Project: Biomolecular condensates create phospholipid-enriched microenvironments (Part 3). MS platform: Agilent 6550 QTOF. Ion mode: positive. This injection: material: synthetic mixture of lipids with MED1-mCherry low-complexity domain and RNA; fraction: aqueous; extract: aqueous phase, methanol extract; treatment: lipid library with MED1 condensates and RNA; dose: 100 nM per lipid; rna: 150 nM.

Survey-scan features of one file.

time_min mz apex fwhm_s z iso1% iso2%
9.94 292.115 1.0e7 11 - - -
9.95 293.115 1.2e6 9 1 16 2
9.95 350.167 8.6e4 11 - - -
9.95 188.103 5.4e4 11 - - -
9.97 217.082 5.1e5 11 1 10 -
9.97 316.321 8.4e4 10 1 22 -
9.97 189.087 6.4e4 12 - - -
10.00 636.143 8.9e4 8 - - -
10.00 219.174 7.8e4 14 - - -
10.02 345.036 6.7e4 8 - - -
10.09 288.290 2.9e5 9 1 20 -
10.10 309.094 1.5e5 6 1 12 -
10.12 279.208 1.2e6 11 1 16 2
10.13 274.274 6.9e4 12 1 19 -
10.15 155.082 4.1e5 10 1 8 -
10.20 351.228 3.0e5 40 1 21 -
10.20 59.059 3.0e5 39 - - -
10.20 365.167 2.7e5 34 1 16 -
10.20 383.255 1.4e5 26 1 24 -
10.20 369.241 1.4e5 22 1 23 -
10.20 368.255 1.1e5 38 - - -
10.22 295.203 1.5e5 13 1 18 -
10.28 335.234 2.5e5 20 1 23 5
10.28 284.332 1.3e5 11 1 20 -
10.28 173.092 7.7e4 12 - - -
10.32 125.071 3.1e5 9 1 8 -
10.32 457.077 6.2e4 11 1 22 20
10.33 277.192 7.2e6 10 1 17 -
10.35 130.159 1.7e6 8 1 9 -
10.35 275.176 7.9e4 12 1 21 -
10.37 294.194 6.7e4 6 - - -
10.40 235.180 2.1e5 6 1 16 -
10.40 138.091 8.4e4 6 - - -
10.42 210.134 3.3e6 6 1 8 1
10.42 139.123 7.3e4 9 - - -
10.42 125.107 6.2e4 9 - - -
10.42 299.106 5.7e4 10 - - -
10.43 607.159 2.6e5 9 1 37 21
10.43 315.069 2.0e5 6 1 23 17
10.43 124.087 8.0e4 6 - - -
10.43 239.176 6.6e4 6 - - -
10.43 187.108 5.3e4 6 - - -
10.45 338.292 2.3e5 12 1 19 -
10.45 258.170 1.7e5 5 - - -
10.45 254.161 1.1e5 5 - - -
10.45 268.239 1.0e5 12 1 18 -
10.45 391.085 8.3e4 8 - - -
10.45 666.207 7.0e4 7 1 38 21
10.45 226.192 6.3e4 7 - - -
10.46 122.096 6.6e5 8 1 8 -
10.46 122.082 4.9e5 11 - - -
10.46 257.173 3.6e5 9 - - -
10.46 199.119 3.3e5 16 1 10 -
10.46 192.160 1.7e5 5 1 11 -
10.46 60.055 1.6e5 8 - - -
10.46 143.118 6.2e4 8 - - -
10.48 352.149 6.8e5 9 1 14 2
10.50 307.124 2.1e6 4 1 13 7
10.50 762.334 7.9e4 8 1 29 -
10.55 315.079 2.1e5 8 - - -
10.55 198.160 5.9e4 10 - - -
10.58 118.086 1.7e5 12 - - -
10.60 365.168 3.8e5 10 1 17 -
10.60 202.181 3.5e5 6 1 12 -
10.60 59.060 3.3e5 12 - - -
10.60 351.228 2.9e5 11 1 21 -
10.60 383.255 1.1e5 11 1 23 -
10.60 367.094 1.0e5 10 - - -
10.61 351.152 7.2e5 15 - - -
10.61 369.241 1.1e5 8 - - -
10.63 307.116 1.7e6 12 1 12 -
10.66 331.046 1.4e6 9 1 11 2
10.66 311.186 9.3e4 11 - - -
10.66 325.201 7.8e4 13 - - -
10.68 623.137 9.6e5 12 1 22 6
10.68 661.083 1.8e5 8 1 22 -
10.68 953.174 1.8e5 10 1 33 -
10.68 237.112 6.2e4 13 - - -
10.75 915.227 2.4e5 15 1 31 12
10.89 293.101 2.4e7 26 1 21 3
10.89 294.171 3.0e5 13 - - -
10.89 132.066 1.2e5 22 - - -
10.93 160.060 3.5e5 22 - - -
10.93 247.092 6.8e4 27 - - -
11.03 235.093 3.4e6 6 1 8 -
11.13 187.072 1.0e6 10 1 8 -
11.16 570.360 1.1e5 14 2 60 -
11.18 249.108 1.8e5 10 1 11 -
11.19 118.086 3.6e5 27 1 6 -
11.26 178.107 7.8e4 10 - - -
11.28 177.087 1.5e5 9 - - -
11.29 294.205 9.2e4 18 - - -
11.33 351.152 3.7e5 128 1 16 -
11.38 592.374 1.4e5 15 2 58 -
11.44 294.193 8.8e4 5 - - -
11.59 614.387 1.4e5 15 2 64 -
11.77 191.103 1.3e5 10 - - -
11.80 636.400 1.2e5 16 2 66 -
11.99 658.413 1.1e5 16 2 60 -
12.02 148.097 2.7e5 10 1 7 -
12.07 177.088 1.0e6 9 1 7 1
12.07 365.167 2.7e5 140 1 17 -
12.07 189.087 1.2e5 183 1 9 -
12.09 368.255 7.5e4 149 - - -
12.09 352.232 5.6e4 175 - - -
12.20 680.426 8.4e4 17 2 64 -
12.22 59.060 3.0e5 175 - - -
12.22 351.228 2.6e5 176 - - -
12.22 369.240 1.8e5 166 - - -
12.23 205.119 8.5e4 10 - - -
12.29 383.254 1.3e5 178 - - -
12.43 184.133 8.4e4 11 - - -
12.43 702.439 5.8e4 19 2 72 -
12.45 283.211 9.3e4 12 1 18 -
12.60 129.066 4.3e5 19 1 7 -
13.10 224.128 3.0e5 29 - - -
13.31 194.118 7.5e4 15 - - -
13.94 399.072 1.2e6 19 1 19 19
13.94 398.075 3.0e5 20 - - -
13.96 370.045 6.6e4 20 1 24 21
14.19 141.114 4.0e6 21 1 7 -
14.19 451.293 3.3e5 22 1 25 8
14.19 531.201 2.3e5 16 1 17 -
14.19 433.282 2.0e5 24 1 26 6
14.19 465.308 1.5e5 24 1 30 7
14.19 85.076 7.6e4 23 - - -
14.20 417.286 9.3e4 27 1 27 -
14.57 321.130 1.2e6 320 - - -
14.67 322.133 1.6e5 327 - - -
14.67 292.114 1.2e5 318 - - -
15.01 293.172 8.0e5 336 - - -
15.15 385.091 6.6e4 106 - - -
15.66 237.112 1.7e5 301 - - -
15.66 174.076 6.8e4 121 - - -
15.71 307.115 1.5e7 124 1 13 2
15.87 118.122 1.1e5 22 - - -
16.42 351.152 1.1e5 44 1 16 -
16.50 315.081 3.7e6 54 1 10 2
16.62 365.167 1.8e5 47 1 17 -
16.64 329.097 5.6e6 55 1 11 -
16.68 331.101 1.1e5 55 - - -
16.73 314.096 1.0e5 53 - - -
16.87 344.115 8.0e4 57 1 19 -
16.92 343.112 5.8e5 58 - - -
17.02 369.239 3.4e5 69 1 22 -
17.08 367.094 9.7e4 280 1 9 -
17.55 367.991 6.8e4 45 1 15 4
17.56 346.010 1.4e5 45 - - -
17.78 104.992 3.0e5 76 1 3 -
17.81 64.015 9.9e4 120 - - -
17.83 337.062 1.8e5 127 - - -
17.84 186.995 2.1e5 66 - - -
17.84 147.113 5.4e4 30 1 10 -
17.86 268.999 1.3e5 59 - - -
17.88 359.044 9.0e4 109 - - -
18.04 351.078 7.1e4 121 1 14 -
18.07 347.183 2.8e5 118 - - -
18.07 299.162 7.9e4 116 - - -
18.19 247.131 1.1e5 113 - - -
18.19 348.187 5.4e4 115 - - -
18.41 333.168 2.9e5 125 1 19 -
18.44 106.086 6.6e4 31 1 7 -
18.80 343.112 6.9e5 90 - - -
18.85 344.115 1.0e5 84 - - -
19.03 329.097 6.8e6 97 1 11 2
19.03 314.096 1.2e5 92 - - -
19.43 317.085 8.3e4 115 - - -
19.46 315.081 4.1e6 114 - - -
19.51 316.083 4.1e5 117 - - -
20.41 293.098 3.1e6 213 - - -
20.51 294.101 3.4e5 218 - - -
20.67 295.103 6.3e4 215 - - -
21.22 366.170 1.1e5 178 - - -
21.23 351.151 3.4e5 152 1 16 -
21.38 365.167 6.1e5 195 - - -
21.93 322.132 1.8e5 343 - - -
21.95 160.060 5.4e4 236 - - -
22.16 321.129 1.3e6 341 - - -
22.94 369.238 9.1e5 331 - - -
23.02 370.241 2.0e5 331 - - -
23.04 225.149 4.0e5 318 1 16 -
23.04 170.128 1.2e5 149 - - -
23.05 313.982 1.2e5 157 1 19 12
23.10 174.075 5.6e4 221 - - -
23.25 251.237 1.3e5 303 - - -
23.25 203.105 7.8e4 30 - - -
23.40 292.113 1.2e5 226 - - -
23.47 307.114 1.3e7 314 - - -
23.60 308.117 1.6e6 305 1 17 -
23.62 174.074 5.9e4 100 - - -
24.01 235.091 8.8e4 119 - - -
24.64 351.151 7.2e4 81 1 17 -
24.68 335.229 1.9e5 9 - - -
24.68 309.201 8.9e4 9 - - -
24.68 235.088 7.7e4 9 - - -
24.68 351.148 7.4e4 9 - - -
24.69 221.113 3.6e5 9 1 15 -
24.69 295.200 6.0e4 9 - - -
24.72 223.201 1.4e5 9 - - -
24.92 315.079 8.1e5 62 - - -
24.92 237.111 1.8e5 141 - - -
25.05 316.081 9.5e4 60 - - -
25.07 222.119 6.0e4 142 - - -
25.09 309.205 9.5e4 237 - - -
25.11 310.233 5.2e4 98 - - -
25.12 161.095 1.5e5 157 - - -
25.14 237.220 1.3e5 144 - - -
25.15 343.110 2.2e5 51 1 14 -
25.15 294.178 1.2e5 450 - - -
25.17 225.147 5.1e5 135 1 16 -
25.17 221.116 3.9e5 142 - - -
25.17 203.105 1.2e5 144 - - -
25.19 294.205 3.4e5 271 - - -
25.19 277.180 3.1e5 142 1 20 -
25.19 251.236 2.1e5 144 1 18 -
25.19 299.160 5.5e4 42 1 21 -
25.20 223.204 1.7e5 144 - - -
25.20 219.136 6.0e4 144 - - -
25.20 209.188 5.5e4 144 1 20 -
25.45 283.201 3.2e5 64 - - -
25.48 59.059 1.2e6 303 - - -
25.54 351.227 6.5e5 66 1 21 -
25.54 383.254 6.0e5 338 1 23 4
25.54 335.232 4.2e5 36 1 21 4
25.54 235.168 1.6e5 144 - - -
25.54 284.204 5.6e4 64 - - -
25.57 170.128 8.9e5 10 1 9 1
25.58 265.177 1.9e5 9 1 15 -
25.58 315.135 1.7e5 10 1 16 -
25.58 363.155 1.2e5 20 1 21 -
25.58 331.130 1.0e5 10 - - -
25.58 349.139 9.0e4 30 1 19 -
25.58 136.940 8.1e4 5 - - -
25.58 369.009 5.9e4 6 1 14 16
25.58 156.112 5.4e4 10 - - -
25.58 38.961 5.2e4 6 - - -
25.62 331.052 2.3e5 30 1 13 -
25.62 370.253 2.3e5 6 1 27 5
25.62 338.230 2.0e5 6 1 19 6
25.62 322.235 1.9e5 5 1 21 -
25.62 46.062 1.6e5 5 - - -
25.63 345.066 7.6e5 12 1 13 8
25.63 369.236 4.1e5 13 - - -
25.63 365.163 1.4e5 7 1 16 -
25.63 359.081 8.9e4 13 1 13 9
25.63 356.239 7.9e4 20 1 24 -
25.75 330.094 1.4e5 38 - - -
25.80 329.092 1.1e6 38 - - -
25.80 251.232 4.1e5 38 - - -
25.80 223.201 4.0e5 38 1 17 -
25.80 343.107 1.6e5 38 1 15 -
25.80 165.086 5.7e4 38 - - -
25.82 169.081 7.9e4 38 - - -
25.83 161.091 2.6e5 38 1 12 -
25.83 278.179 1.1e5 38 - - -
25.88 294.202 5.8e5 38 - - -
25.88 203.102 2.4e5 38 - - -
25.88 238.139 6.6e4 38 - - -
25.91 222.116 1.2e5 38 - - -
25.93 257.170 6.3e4 38 - - -
25.98 329.097 1.1e6 14 1 12 -
25.98 277.182 6.0e5 14 1 20 -
25.98 251.238 4.1e5 14 1 19 2
25.98 161.097 2.8e5 14 - - -
25.98 59.060 2.8e5 14 - - -
25.98 310.204 2.7e5 14 - - -
25.98 237.223 2.5e5 14 1 18 -
25.98 309.207 2.1e5 14 - - -
25.98 219.139 1.5e5 14 - - -
25.98 279.161 7.9e4 14 - - -
25.98 239.164 7.1e4 14 - - -
25.98 118.087 6.9e4 14 - - -
25.98 165.092 6.7e4 14 - - -
26.00 226.153 1.9e5 14 - - -
26.00 302.198 1.1e5 14 1 19 -
26.00 253.145 7.3e4 14 - - -
26.00 257.176 6.5e4 14 1 24 -
26.00 249.109 6.5e4 14 - - -
26.01 221.113 8.1e5 38 - - -
26.01 310.198 2.6e5 39 - - -
26.01 295.198 1.4e5 39 - - -
26.01 252.236 7.4e4 38 - - -
26.01 291.191 6.0e4 38 - - -
26.03 203.108 2.5e5 14 - - -
26.03 236.174 7.3e4 14 - - -
26.05 225.144 1.3e6 38 1 14 2
26.05 325.197 9.8e5 38 1 22 -
26.05 277.176 5.8e5 38 - - -
26.05 235.165 4.1e5 38 1 17 -
26.05 294.174 2.8e5 38 - - -
26.05 309.201 2.0e5 38 - - -
26.05 209.185 1.4e5 38 - - -
26.05 310.231 1.2e5 38 - - -
26.05 302.192 1.1e5 38 1 18 -
26.05 279.155 8.0e4 39 1 20 -
26.05 249.103 6.3e4 38 - - -
26.08 315.081 2.4e5 14 - - -
26.08 209.191 1.3e5 14 - - -
26.08 235.095 9.7e4 14 - - -
26.08 169.087 8.0e4 14 - - -
26.10 265.181 6.7e4 14 - - -
26.13 307.116 7.3e6 14 1 11 2
26.13 293.176 1.4e6 14 1 20 -
26.13 225.150 1.3e6 14 - - -
26.13 325.203 9.6e5 14 1 22 3
26.13 311.188 9.4e5 14 1 19 3
26.13 221.119 8.2e5 14 1 15 -
26.13 294.208 5.8e5 14 - - -
26.13 235.171 4.2e5 14 - - -
26.13 223.207 3.9e5 14 1 17 -
26.13 294.103 2.0e5 14 - - -
26.13 295.204 1.3e5 14 - - -
26.13 310.236 1.2e5 14 - - -
26.13 149.024 8.8e4 14 - - -
26.13 197.155 8.1e4 14 1 14 -
26.13 292.115 6.2e4 14 - - -
26.15 209.118 1.0e5 14 - - -
26.16 239.158 7.3e4 38 - - -
26.20 321.125 1.2e6 37 - - -
26.20 311.182 9.5e5 38 - - -
26.20 237.108 4.9e5 38 - - -
26.20 219.133 1.5e5 38 - - -
26.20 209.112 1.0e5 38 1 15 -
26.21 237.216 2.5e5 38 - - -
26.21 197.149 7.7e4 38 - - -
26.21 253.139 7.4e4 38 - - -
26.23 308.113 8.4e5 36 - - -
26.23 149.019 8.6e4 38 - - -
26.30 291.196 6.0e4 10 - - -
26.31 238.118 7.5e4 10 - - -
26.33 209.118 1.1e5 10 1 16 -
26.33 235.095 1.1e5 10 - - -
26.34 293.177 1.5e6 10 - - -
26.34 237.223 2.4e5 10 - - -
26.34 326.206 2.2e5 10 - - -
26.34 309.207 2.0e5 10 - - -
26.34 330.100 1.3e5 10 1 20 -
26.34 197.155 8.0e4 10 - - -
26.34 292.116 6.5e4 10 - - -
26.34 265.181 6.3e4 10 1 21 -
26.34 249.110 6.3e4 10 - - -
26.38 203.108 2.5e5 10 - - -
26.38 315.082 2.4e5 10 - - -
26.38 222.122 1.2e5 10 - - -
26.38 239.164 7.2e4 10 - - -
26.38 238.145 6.4e4 10 - - -
26.39 293.170 1.4e6 35 - - -
26.39 329.092 1.0e6 35 - - -
26.39 223.201 3.8e5 35 - - -
26.39 237.216 2.5e5 35 - - -
26.39 343.107 1.5e5 35 - - -
26.39 345.065 1.3e5 35 - - -
26.39 331.049 7.0e4 35 - - -
26.41 302.192 1.2e5 35 - - -
26.41 265.175 6.1e4 35 - - -
26.45 235.164 4.1e5 35 - - -
26.45 310.198 2.5e5 35 - - -
26.45 312.185 1.8e5 35 - - -
26.45 257.170 6.4e4 35 - - -
26.46 277.175 5.6e5 35 - - -
26.46 294.174 2.7e5 35 - - -
26.46 326.199 2.2e5 35 - - -
26.46 295.197 1.3e5 35 - - -
26.46 310.230 1.2e5 35 - - -
26.46 149.018 8.6e4 35 - - -
26.46 253.139 7.0e4 35 - - -
26.46 238.138 5.9e4 35 - - -
26.48 251.232 3.8e5 35 - - -
26.48 238.111 7.5e4 35 - - -
26.48 224.204 6.9e4 35 - - -
26.54 209.112 1.1e5 35 - - -
26.54 279.155 7.9e4 35 - - -
26.58 311.182 9.4e5 35 - - -
26.58 221.113 8.0e5 35 1 15 -
26.58 219.133 1.5e5 35 1 19 -
26.58 278.179 1.1e5 35 - - -
26.58 239.158 7.2e4 35 - - -
26.66 118.081 6.6e4 35 - - -
26.71 226.147 1.8e5 35 - - -
26.73 219.139 1.4e5 91 - - -
26.74 329.098 9.2e5 91 1 12 3
26.74 226.153 1.9e5 91 - - -
26.74 249.110 6.2e4 91 - - -
26.77 310.204 2.4e5 91 - - -
26.77 59.060 1.2e5 91 - - -
26.77 238.145 6.2e4 91 - - -
26.77 165.092 5.5e4 91 - - -
26.79 225.151 1.3e6 91 - - -
26.79 325.203 9.5e5 91 - - -
26.79 311.188 9.4e5 91 - - -
26.79 221.119 7.8e5 91 1 15 -
26.79 294.208 5.6e5 91 - - -
26.79 235.171 4.1e5 91 - - -
26.79 161.097 2.5e5 91 1 13 -
26.79 295.203 1.3e5 91 - - -
26.81 292.109 7.0e4 35 - - -
26.82 277.182 5.5e5 91 - - -
26.82 203.108 2.2e5 91 - - -
26.82 169.087 7.8e4 91 - - -
26.82 253.145 7.3e4 91 - - -
